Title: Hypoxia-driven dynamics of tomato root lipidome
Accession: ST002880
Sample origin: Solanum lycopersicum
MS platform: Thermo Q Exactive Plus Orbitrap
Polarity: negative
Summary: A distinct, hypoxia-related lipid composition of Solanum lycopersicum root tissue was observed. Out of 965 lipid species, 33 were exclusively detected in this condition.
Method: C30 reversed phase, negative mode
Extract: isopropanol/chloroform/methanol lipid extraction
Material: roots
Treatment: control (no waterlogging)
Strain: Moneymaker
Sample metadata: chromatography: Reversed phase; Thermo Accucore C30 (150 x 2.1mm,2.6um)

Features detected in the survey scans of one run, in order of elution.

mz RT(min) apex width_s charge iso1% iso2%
115.9151 5.45 8.3e4 12 - - -
115.8795 5.52 7.0e4 8 - - -
144.8666 5.52 6.6e4 8 - - -
146.9221 5.54 1.3e5 4 - - -
115.9152 5.54 7.9e4 5 - - -
115.9597 5.54 7.7e4 10 1 15 -
100.9244 5.55 2.9e5 7 - - -
144.9779 5.58 7.5e4 4 - - -
371.8856 5.58 6.3e4 40 - - -
134.8933 5.61 4.9e5 10 - - -
117.9176 5.61 3.4e5 7 - - -
113.0229 5.61 8.7e4 13 - - -
144.9170 5.61 8.7e4 14 - - -
115.8783 5.63 7.1e4 6 - - -
144.8650 5.63 7.2e4 6 - - -
144.9163 5.65 8.2e4 20 - - -
112.9803 5.65 6.3e4 15 - - -
115.9151 5.66 8.7e4 9 - - -
115.8794 5.67 7.6e4 8 - - -
144.8665 5.67 7.4e4 8 - - -
101.9322 5.68 3.0e5 18 - - -
144.9787 5.69 7.7e4 12 - - -
293.8696 5.70 7.3e4 43 - - -
131.9143 5.71 2.5e5 7 - - -
117.9176 5.75 3.2e5 3 - - -
113.9248 5.77 5.4e5 9 - - -
113.0229 5.77 8.4e4 7 - - -
115.9597 5.77 7.5e4 13 - - -
115.9152 5.77 7.7e4 21 - - -
100.9244 5.78 2.9e5 9 - - -
115.8784 5.78 7.3e4 7 - - -
144.8649 5.78 6.6e4 9 - - -
117.9176 5.79 3.1e5 2 - - -
130.9276 5.79 2.0e5 5 - - -
131.9143 5.79 2.5e5 3 - - -
113.9248 5.80 4.9e5 5 - - -
134.9204 5.83 1.0e5 6 - - -
134.8934 5.84 4.3e5 3 - - -
113.0229 5.84 1.3e5 7 - - -
118.9228 5.85 4.8e5 24 - - -
115.9597 5.85 8.1e4 10 - - -
144.9789 5.85 7.2e4 7 - - -
131.9143 5.86 2.4e5 25 - - -
130.9276 5.86 1.8e5 4 - - -
113.9248 5.89 5.6e5 5 - - -
117.9176 5.89 3.4e5 7 - - -
100.9244 5.89 3.0e5 10 - - -
134.9205 5.89 1.3e5 19 - - -
144.9281 5.89 9.0e4 25 - - -
112.9802 5.90 8.1e4 6 - - -
115.9153 5.92 7.5e4 7 - - -
144.9167 5.92 6.9e4 5 - - -
115.8791 5.93 7.3e4 7 - - -
112.9453 5.94 1.1e5 6 - - -
158.9895 5.96 7.5e4 10 - - -
112.9801 5.97 1.1e5 10 - - -
113.0227 5.98 1.4e5 6 - - -
142.9277 5.99 5.1e5 5 - - -
115.9152 5.99 8.2e4 9 - - -
144.9164 5.99 7.5e4 11 - - -
158.9675 5.99 6.4e4 13 - - -
149.9356 6.02 5.6e5 46 - - -
142.9277 6.02 5.4e5 13 - - -
117.9349 6.02 5.3e5 11 - - -
101.9322 6.02 3.0e5 37 - - -
144.9173 6.02 6.9e4 4 - - -
117.9176 6.05 3.5e5 15 - - -
117.9349 6.07 5.2e5 4 - - -
113.0230 6.07 1.3e5 7 - - -
115.9151 6.07 7.8e4 15 - - -
115.9599 6.07 7.3e4 9 - - -
144.9790 6.07 6.4e4 9 - - -
134.8935 6.11 3.6e5 2 - - -
485.3482 6.11 7.2e4 13 - - -
112.9801 6.12 1.2e5 11 - - -
112.9458 6.12 1.1e5 3 - - -
112.9807 6.12 1.1e5 2 - - -
158.9895 6.12 9.1e4 4 - - -
514.1327 6.14 1.4e5 19 1 41 -
112.9874 6.14 1.2e5 9 - - -
113.9875 6.16 3.8e5 39 - - -
113.0230 6.16 1.4e5 7 - - -
248.9601 6.16 1.3e5 7 - - -
112.9444 6.16 9.1e4 8 - - -
100.9244 6.16 2.5e5 4 - - -
146.9222 6.16 1.6e5 25 - - -
180.9723 6.16 7.0e4 22 - - -
398.1611 6.16 6.2e4 12 1 16 -
148.9378 6.17 7.0e4 42 - - -
113.0239 6.17 6.3e4 3 - - -
112.9802 6.19 1.2e5 7 - - -
176.9122 6.21 7.4e4 2 - - -
144.9164 6.21 7.0e4 9 - - -
112.9803 6.22 8.7e4 6 - - -
115.9604 6.22 6.7e4 11 - - -
142.9277 6.25 5.3e5 4 - - -
113.9248 6.27 5.2e5 3 - - -
144.9165 6.27 8.2e4 6 - - -
115.8787 6.27 7.9e4 5 - - -
144.8652 6.27 7.2e4 5 - - -
134.9205 6.30 1.1e5 8 - - -
144.9165 6.30 8.4e4 8 - - -
134.8933 6.30 4.6e5 5 - - -
131.9143 6.30 2.2e5 5 - - -
113.0228 6.30 1.1e5 4 - - -
144.9172 6.30 7.5e4 3 - - -
115.9590 6.30 7.4e4 5 - - -
144.9778 6.30 6.6e4 4 - - -
118.9227 6.31 4.6e5 10 - - -
499.3639 6.34 2.4e5 24 1 33 -
134.9205 6.34 1.0e5 4 - - -
115.8794 6.34 7.6e4 5 - - -
144.8656 6.34 7.0e4 10 - - -
115.9152 6.35 8.1e4 14 - - -
113.9248 6.35 5.2e5 6 - - -
117.9349 6.36 5.5e5 4 - - -
131.9143 6.36 2.2e5 4 - - -
112.9802 6.36 8.9e4 8 - - -
115.8781 6.38 6.6e4 6 - - -
130.9276 6.39 2.2e5 28 - - -
113.0232 6.39 1.3e5 4 - - -
112.9807 6.39 8.5e4 2 - - -
115.9153 6.39 8.2e4 12 - - -
112.9801 6.40 8.9e4 8 - - -
113.0222 6.41 7.8e4 3 - - -
117.9176 6.42 3.6e5 25 - - -
381.1737 6.42 3.1e5 9 1 25 -
426.1715 6.43 5.4e5 17 1 31 6
146.9221 6.43 1.4e5 4 - - -
112.9448 6.43 9.0e4 7 - - -
112.9803 6.45 9.5e4 9 - - -
112.9458 6.46 8.6e4 5 - - -
540.1486 6.46 7.9e4 18 1 50 -
118.9228 6.48 4.1e5 7 - - -
115.9603 6.48 6.7e4 5 - - -
144.9795 6.48 6.5e4 4 - - -
115.9154 6.48 7.6e4 11 - - -
144.8664 6.49 7.0e4 6 - - -
115.8783 6.51 7.4e4 4 - - -
115.9591 6.53 7.1e4 4 - - -
100.9244 6.54 2.8e5 8 - - -
144.9781 6.54 6.6e4 4 - - -
134.8935 6.55 4.6e5 2 - - -
117.9349 6.58 5.7e5 5 - - -
113.9248 6.58 5.3e5 8 - - -
244.8484 6.58 7.1e4 33 - - -
213.9178 6.58 6.7e4 15 - - -
144.9793 6.59 7.0e4 6 - - -
146.9221 6.61 1.1e5 5 - - -
144.9163 6.61 8.7e4 18 - - -
179.8913 6.61 7.4e4 17 - - -
112.9800 6.61 7.2e4 5 - - -
257.9083 6.62 2.1e5 99 - - -
508.3404 6.63 2.2e5 8 1 31 -
115.9151 6.63 7.5e4 7 - - -
144.8658 6.67 7.4e4 14 - - -
112.9803 6.67 7.3e4 9 - - -
131.9143 6.68 2.5e5 6 - - -
113.0238 6.68 6.3e4 3 - - -
115.9605 6.68 6.3e4 4 - - -
113.9248 6.69 5.4e5 6 - - -
112.9803 6.72 7.9e4 7 - - -
112.9806 6.72 7.3e4 3 - - -
117.9176 6.73 3.3e5 8 - - -
134.9205 6.73 1.3e5 11 - - -
115.9593 6.74 8.0e4 6 - - -
144.9780 6.74 6.6e4 6 - - -
115.9156 6.75 7.0e4 4 - - -
149.9356 6.77 5.1e5 52 - - -
117.9176 6.77 3.4e5 2 - - -
112.9459 6.77 8.5e4 4 - - -
115.9601 6.77 8.3e4 3 - - -
144.9792 6.77 7.3e4 3 - - -
112.9799 6.78 9.5e4 6 - - -
115.9151 6.78 8.9e4 13 - - -
101.9322 6.79 3.2e5 32 - - -
102.9304 6.79 9.7e4 23 - - -
144.9162 6.79 8.7e4 9 - - -
128.9272 6.79 6.4e4 88 - - -
131.9143 6.80 2.7e5 8 - - -
130.9276 6.80 2.1e5 3 - - -
115.8782 6.82 7.7e4 5 - - -
118.9313 6.83 6.6e4 118 - - -
145.0494 6.86 1.9e5 28 - - -
137.0231 6.86 6.7e4 35 - - -
118.9227 6.88 5.2e5 11 - - -
115.9149 6.88 9.6e4 11 - - -
144.9165 6.88 8.4e4 16 - - -
134.8933 6.90 5.3e5 33 - - -
113.0228 6.90 1.3e5 3 - - -
112.9799 6.90 9.4e4 5 - - -
115.9245 6.90 8.6e4 7 - - -
115.9598 6.90 8.5e4 6 - - -
144.9789 6.90 7.1e4 8 - - -
158.9895 6.90 6.8e4 4 - - -
112.9460 6.92 9.4e4 4 - - -
100.9244 6.93 3.1e5 4 - - -
131.9143 6.93 2.6e5 21 - - -
130.9276 6.93 2.4e5 10 - - -
113.0229 6.95 1.3e5 3 - - -
414.1713 6.95 1.2e5 17 - - -
369.1734 6.95 6.4e4 17 1 24 -
112.9449 6.97 1.0e5 13 - - -
144.9281 6.97 9.0e4 58 - - -
115.8782 6.97 7.9e4 6 - - -
158.9811 6.97 7.3e4 20 - - -
144.8648 6.97 6.7e4 5 - - -
101.9322 6.98 3.6e5 19 - - -
112.9800 6.98 1.1e5 5 - - -
117.9237 6.98 1.1e5 47 - - -
158.9896 6.98 6.9e4 27 - - -
158.9674 6.98 6.4e4 18 - - -
113.0235 6.99 1.3e5 4 - - -
115.9604 6.99 8.1e4 2 - - -
144.9798 6.99 6.2e4 5 - - -
117.9176 7.01 3.4e5 7 - - -
134.9204 7.01 1.2e5 3 - - -
101.9226 7.01 9.6e4 16 - - -
113.9248 7.03 5.6e5 9 - - -
115.8789 7.05 8.5e4 9 - - -
144.8656 7.05 7.2e4 12 - - -
134.9204 7.06 1.4e5 2 - - -
112.9805 7.06 1.0e5 9 - - -
115.9148 7.06 9.5e4 2 - - -
144.9168 7.06 9.5e4 13 - - -
130.9276 7.11 1.9e5 11 - - -
112.9804 7.11 8.1e4 8 - - -
144.9166 7.11 7.9e4 13 - - -
144.9777 7.11 6.8e4 8 - - -
100.9244 7.11 2.7e5 7 - - -
115.9152 7.11 8.2e4 7 - - -
113.9875 7.12 2.4e5 10 - - -
117.9176 7.13 3.5e5 9 - - -
115.8799 7.13 6.7e4 7 - - -
112.9462 7.13 6.5e4 7 - - -
113.0227 7.15 9.6e4 6 - - -
115.9152 7.15 7.9e4 9 - - -
115.9601 7.16 6.4e4 5 - - -
561.3792 7.19 1.8e5 8 1 34 8
605.4056 7.19 6.3e4 7 1 41 -
112.9801 7.25 8.5e4 16 - - -
335.9121 7.25 8.1e4 58 - - -
144.9166 7.25 7.8e4 17 - - -
130.9276 7.28 2.0e5 3 - - -
156.9799 7.29 2.8e5 11 - - -
113.9248 7.29 5.5e5 7 - - -
115.8785 7.29 7.2e4 2 1 14 -
134.8933 7.32 4.9e5 11 - - -
117.9176 7.32 3.4e5 5 - - -
115.9150 7.32 9.1e4 12 - - -
113.9248 7.33 5.5e5 4 - - -
136.8903 7.33 1.7e5 119 - - -
101.9226 7.33 9.4e4 34 - - -
144.9784 7.33 7.7e4 14 1 11 -
144.9163 7.37 8.5e4 9 - - -
144.9172 7.37 7.7e4 5 - - -
160.9899 7.38 6.4e4 50 - - -
117.9176 7.42 3.5e5 6 - - -
100.9244 7.43 3.0e5 5 - - -
113.0238 7.43 6.4e4 4 - - -
115.8795 7.43 8.3e4 10 - - -
144.8665 7.43 8.0e4 8 - - -
112.9458 7.43 7.8e4 12 - - -
131.9143 7.44 2.4e5 17 - - -
115.9151 7.45 8.3e4 8 - - -
115.9591 7.46 7.9e4 3 - - -
102.9304 7.47 9.7e4 66 - - -
115.8781 7.48 7.6e4 9 - - -
113.9875 7.51 3.0e5 22 - - -
112.9447 7.51 8.9e4 19 - - -
144.8651 7.51 8.1e4 7 - - -
115.8793 7.52 8.7e4 11 - - -
117.9176 7.54 3.7e5 6 - - -
115.9152 7.54 1.0e5 16 - - -
115.9603 7.54 8.3e4 8 - - -
101.9322 7.55 3.6e5 24 - - -
130.9276 7.55 2.4e5 22 - - -
134.9205 7.55 1.3e5 24 - - -
117.9237 7.55 1.1e5 73 - - -
113.0236 7.55 7.8e4 6 - - -
144.9796 7.55 7.3e4 7 - - -
112.9461 7.55 6.6e4 6 - - -
144.9281 7.56 8.9e4 59 - - -
131.9143 7.57 2.8e5 27 - - -
156.9799 7.58 4.4e5 17 - - -
100.9244 7.58 3.0e5 11 - - -
173.9252 7.58 1.8e5 114 - - -
605.4057 7.58 1.8e5 19 1 46 -
144.9163 7.59 9.6e4 14 - - -
144.9169 7.59 8.7e4 18 - - -
112.9802 7.59 8.4e4 16 - - -
655.4428 7.61 9.3e4 6 1 49 -
158.9896 7.61 6.5e4 24 - - -
144.8665 7.62 7.8e4 10 - - -
858.5498 7.63 9.1e4 20 - - -
134.8933 7.64 4.7e5 5 - - -
149.9356 7.64 4.6e5 5 - - -
113.9875 7.64 3.0e5 18 - - -
115.8781 7.64 8.0e4 7 - - -
118.9313 7.64 7.1e4 53 - - -
115.9590 7.65 7.9e4 7 1 11 -
117.9176 7.66 3.4e5 11 - - -
100.9244 7.66 2.6e5 7 - - -
112.9805 7.66 8.6e4 18 - - -
115.9155 7.66 8.1e4 13 - - -
581.3651 7.67 8.9e4 10 - - -
144.9172 7.67 7.0e4 3 - - -
113.9248 7.68 5.4e5 4 - - -
149.9356 7.69 4.4e5 6 - - -
112.9803 7.69 9.3e4 10 - - -
113.0235 7.69 7.9e4 4 - - -
115.9153 7.69 7.8e4 6 - - -
580.3617 7.70 2.7e5 10 - - -
176.9123 7.70 9.7e4 2 - - -
522.3561 7.72 1.8e5 9 1 34 9
144.8655 7.72 6.7e4 19 - - -
449.3635 7.74 1.9e5 8 1 35 -
134.8933 7.76 4.3e5 6 - - -
100.9244 7.76 2.5e5 4 - - -
113.0228 7.77 1.1e5 4 - - -
115.9593 7.77 7.7e4 4 - - -
113.9248 7.78 5.3e5 3 - - -
117.9176 7.78 3.2e5 6 - - -
144.9164 7.78 7.8e4 12 - - -
112.9804 7.79 9.2e4 8 - - -
112.9802 7.82 8.7e4 7 - - -
113.0235 7.83 1.2e5 3 - - -
113.9248 7.87 5.2e5 5 - - -
112.9452 7.87 8.8e4 15 - - -
149.9356 7.88 4.2e5 8 1 3 -
113.0226 7.89 1.2e5 3 - - -
115.9590 7.89 7.3e4 5 1 15 -
113.9248 7.91 5.4e5 6 - - -
100.9244 7.91 2.9e5 9 - - -
112.9802 7.91 9.8e4 11 - - -
115.9151 7.91 8.6e4 16 - - -
144.9168 7.91 8.6e4 13 - - -
213.9178 7.91 6.4e4 32 - - -
149.9356 7.92 4.5e5 80 - - -
115.9153 7.92 7.3e4 6 - - -
144.9778 7.93 7.7e4 8 1 13 -
327.2903 7.95 9.2e4 7 - - -
134.8933 7.96 4.7e5 11 - - -
142.9277 7.97 5.3e5 8 - - -
130.9276 7.97 2.1e5 5 - - -
112.9457 7.97 9.1e4 4 - - -
113.0235 7.98 1.1e5 6 - - -
158.9896 7.98 6.7e4 9 - - -
100.9244 8.00 2.8e5 4 - - -
112.9447 8.00 9.7e4 2 - - -
115.9157 8.00 8.7e4 4 - - -
669.4582 8.02 1.9e5 5 1 37 12
112.9461 8.02 9.5e4 7 - - -
117.9176 8.04 3.7e5 4 - - -
112.9802 8.04 1.2e5 11 - - -
144.9167 8.04 8.1e4 13 - - -
113.9248 8.06 5.2e5 9 - - -
131.9143 8.06 2.2e5 25 - - -
112.9807 8.06 1.1e5 4 - - -
115.9155 8.06 6.9e4 11 - - -
142.9277 8.07 5.4e5 11 - - -
118.9228 8.07 4.4e5 7 - - -
101.9322 8.07 3.1e5 90 - - -
130.9276 8.07 2.0e5 7 - - -
113.0226 8.07 1.5e5 6 - - -
134.9205 8.07 1.2e5 20 - - -
144.9282 8.08 8.4e4 8 - - -
112.9802 8.12 1.2e5 12 - - -
112.9801 8.14 1.4e5 7 - - -
113.9248 8.15 4.7e5 2 - - -
117.9176 8.15 2.9e5 6 - - -
158.9809 8.15 7.5e4 9 - - -
176.9123 8.15 6.4e4 4 - - -
117.9351 8.15 5.4e5 3 - - -
134.8935 8.15 3.7e5 3 - - -
113.0230 8.15 1.6e5 7 - - -
158.9895 8.15 8.8e4 10 - - -
112.9805 8.16 1.1e5 3 - - -
130.9276 8.18 1.9e5 25 - - -
117.9351 8.21 5.3e5 3 - - -
112.9456 8.23 1.3e5 6 - - -
115.8788 8.23 7.0e4 13 - - -
134.9205 8.24 1.2e5 8 - - -
142.9277 8.24 4.5e5 5 - - -
112.9874 8.24 1.1e5 18 - - -
113.9248 8.26 5.4e5 10 - - -
117.9176 8.26 3.1e5 4 - - -
100.9244 8.26 2.6e5 16 - - -
336.8554 8.26 8.3e4 61 - - -
271.0159 8.26 7.2e4 9 - - -
112.9801 8.27 1.6e5 13 - - -
112.9807 8.27 1.4e5 7 - - -
593.4056 8.27 1.3e5 7 1 39 -
248.9601 8.27 1.3e5 13 - - -
542.1640 8.27 7.0e4 12 1 44 -
280.8981 8.27 6.9e4 14 - - -
334.8545 8.27 6.7e4 16 - - -
134.8933 8.28 4.8e5 11 - - -
113.9875 8.28 4.5e5 33 - - -
428.1868 8.28 2.7e5 14 1 29 5
